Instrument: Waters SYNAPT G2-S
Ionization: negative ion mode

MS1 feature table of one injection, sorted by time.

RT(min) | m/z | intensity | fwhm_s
10.13 | 178.904 | 1.6e2 | 9
10.15 | 431.192 | 5.5e2 | 16
10.15 | 373.166 | 5.0e2 | 6
10.15 | 267.143 | 3.5e2 | 13
10.15 | 238.076 | 1.4e2 | 12
10.17 | 315.254 | 5.1e2 | 7
10.17 | 498.287 | 2.7e2 | 31
10.17 | 136.892 | 2.6e2 | 24
10.17 | 543.320 | 2.4e2 | 13
10.17 | 351.134 | 2.1e2 | 6
10.17 | 439.274 | 2.0e2 | 8
10.17 | 232.925 | 1.9e2 | 19
10.18 | 297.242 | 6.1e2 | 18
10.18 | 483.300 | 4.2e2 | 11
10.20 | 282.120 | 4.0e2 | 13
10.22 | 527.325 | 2.6e2 | 13
10.22 | 208.073 | 2.5e2 | 30
10.22 | 349.241 | 2.3e2 | 5
10.22 | 150.916 | 1.8e2 | 10
10.22 | 572.757 | 1.7e2 | 5
10.23 | 277.146 | 5.4e2 | 11
10.23 | 271.227 | 5.1e2 | 7
10.23 | 263.132 | 3.8e2 | 21
10.23 | 831.653 | 2.8e2 | 16
10.23 | 504.770 | 2.3e2 | 24
10.23 | 562.148 | 2.0e2 | 12
10.23 | 294.829 | 2.0e2 | 14
10.23 | 101.934 | 1.7e2 | 10
10.23 | 378.753 | 1.5e2 | 15
10.25 | 235.101 | 3.2e2 | 15
10.25 | 130.967 | 1.8e2 | 14
10.28 | 217.854 | 7.2e2 | 33
10.28 | 309.188 | 4.1e2 | 5
10.28 | 289.619 | 3.5e2 | 14
10.28 | 425.109 | 2.7e2 | 19
10.28 | 207.068 | 2.0e2 | 13
10.28 | 255.880 | 1.8e2 | 14
10.30 | 465.100 | 5.0e2 | 14
10.30 | 258.587 | 3.2e2 | 9
10.30 | 434.095 | 1.3e2 | 7
